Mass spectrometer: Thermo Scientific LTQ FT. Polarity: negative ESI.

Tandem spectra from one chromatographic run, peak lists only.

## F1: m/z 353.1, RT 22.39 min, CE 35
191.0(999)
192.0(78)

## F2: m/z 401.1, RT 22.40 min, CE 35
219.0(61)
220.1(73)
220.9(490)
317.0(54)
331.8(52)
332.9(197)
355.0(999)
356.9(89)
358.0(57)
383.0(64)

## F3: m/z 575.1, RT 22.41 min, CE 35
218.9(166)
353.0(112)
355.0(999)
506.9(58)
527.8(160)
528.8(123)
530.1(56)

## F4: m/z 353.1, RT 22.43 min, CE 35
179.0(41)
191.0(999)
192.0(63)

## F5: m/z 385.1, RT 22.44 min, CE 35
205.0(443)
206.1(42)
223.0(999)
224.0(105)
247.0(526)
248.0(75)
265.0(129)
295.0(107)
325.0(94)
347.9(115)

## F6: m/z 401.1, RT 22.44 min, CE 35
219.8(63)
221.0(284)
332.9(209)
333.7(46)
354.9(999)
355.7(58)
356.8(114)

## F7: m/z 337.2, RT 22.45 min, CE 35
100.9(327)
112.9(485)
119.0(439)
143.0(398)
174.9(321)
178.8(251)
207.0(175)
278.0(257)
278.9(190)
280.8(999)
291.0(372)
292.0(291)
293.0(188)
294.0(203)

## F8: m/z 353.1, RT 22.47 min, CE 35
178.9(42)
190.9(999)
191.9(71)
294.8(58)

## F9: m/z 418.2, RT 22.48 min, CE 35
207.1(88)
208.1(119)
209.1(70)
256.1(86)
305.1(183)
306.1(79)
348.8(999)
349.8(117)
350.9(602)
370.9(83)
373.1(84)
380.0(40)
400.1(113)

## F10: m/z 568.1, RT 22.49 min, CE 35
206.9(197)
304.0(196)
347.8(999)
348.8(56)
499.0(43)
499.8(49)
500.9(74)
508.8(45)
520.6(155)
521.7(66)
523.1(64)
524.6(62)

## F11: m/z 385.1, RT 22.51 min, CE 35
205.0(498)
206.0(65)
223.0(999)
224.0(113)
247.0(566)
248.1(101)
265.0(182)
295.0(171)
325.0(112)
347.8(195)
348.8(43)
367.0(41)

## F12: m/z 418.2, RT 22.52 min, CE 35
207.0(87)
208.1(122)
256.1(62)
305.1(166)
306.1(53)
348.8(999)
349.9(215)
350.9(612)
372.9(63)
400.2(85)

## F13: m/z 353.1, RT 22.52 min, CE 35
190.9(999)
192.0(89)
293.9(52)
294.9(123)
296.9(65)

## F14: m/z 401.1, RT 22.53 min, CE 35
220.8(132)
333.0(81)
355.0(999)

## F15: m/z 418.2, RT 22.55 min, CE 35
207.0(101)
208.1(109)
209.2(46)
256.0(91)
305.1(163)
306.0(75)
348.8(999)
349.8(149)
350.8(677)
370.8(56)
372.9(42)
400.0(116)

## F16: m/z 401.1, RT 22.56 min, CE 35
220.8(110)
223.0(42)
332.9(98)
355.0(999)

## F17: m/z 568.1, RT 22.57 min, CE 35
207.1(178)
219.0(50)
304.1(183)
347.9(999)
498.7(48)
499.3(45)
500.9(122)
520.6(105)
521.7(131)
522.9(86)

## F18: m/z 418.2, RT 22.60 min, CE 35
207.0(83)
208.1(134)
209.1(63)
238.1(43)
256.1(132)
304.5(61)
305.1(171)
306.0(50)
348.8(999)
349.8(152)
350.9(734)
370.9(69)
400.2(171)
401.1(53)

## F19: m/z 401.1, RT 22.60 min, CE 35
221.0(148)
332.8(99)
355.0(999)
356.0(41)

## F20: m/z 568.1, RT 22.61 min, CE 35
206.9(203)
304.1(167)
347.8(999)
348.8(56)
500.6(67)
508.6(110)
520.9(123)
522.0(97)
523.0(62)

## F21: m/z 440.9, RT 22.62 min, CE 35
161.0(92)
162.9(84)
218.9(999)
220.0(135)
220.9(863)
278.1(44)
286.8(100)
288.9(93)
331.2(50)
372.7(145)
393.0(49)
394.2(71)
394.9(60)
396.5(60)

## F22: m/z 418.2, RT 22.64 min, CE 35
207.0(63)
208.1(126)
256.1(114)
305.0(204)
306.0(70)
348.8(999)
349.8(154)
350.9(583)
400.2(120)

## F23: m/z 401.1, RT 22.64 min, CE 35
220.8(112)
332.8(83)
355.0(999)

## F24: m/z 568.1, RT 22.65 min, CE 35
207.0(126)
304.1(104)
347.9(999)
348.9(53)
498.8(53)
500.8(123)
520.9(122)
521.7(139)
522.7(41)

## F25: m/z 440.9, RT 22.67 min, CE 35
160.9(104)
163.0(91)
218.9(999)
220.0(106)
220.9(762)
278.1(72)
286.9(77)
331.2(85)
356.6(56)
372.7(239)
373.8(75)
393.2(91)
394.9(91)
396.2(53)

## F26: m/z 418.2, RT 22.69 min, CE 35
207.0(57)
208.0(99)
238.2(65)
256.2(189)
304.1(43)
305.0(164)
306.1(70)
348.9(999)
350.0(145)
350.9(655)
373.0(62)
400.2(283)

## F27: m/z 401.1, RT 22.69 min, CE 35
220.9(108)
223.1(60)
332.9(77)
355.0(999)

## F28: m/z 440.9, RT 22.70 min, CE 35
161.0(157)
162.9(55)
218.8(999)
219.9(172)
220.9(845)
278.2(93)
286.8(95)
289.0(58)
331.1(107)
371.0(59)
372.8(176)
393.0(68)
394.9(108)
396.9(73)

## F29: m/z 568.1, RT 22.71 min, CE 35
207.0(218)
219.0(48)
304.0(233)
347.3(116)
347.9(999)
498.8(53)
500.6(189)
508.9(55)
510.7(41)
520.1(93)
520.8(60)
521.8(82)
522.9(165)

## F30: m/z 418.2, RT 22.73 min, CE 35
207.1(93)
208.0(116)
208.9(49)
238.1(62)
256.1(122)
304.1(47)
305.2(150)
306.1(68)
348.8(999)
349.8(136)
350.8(703)
373.1(59)
400.1(218)
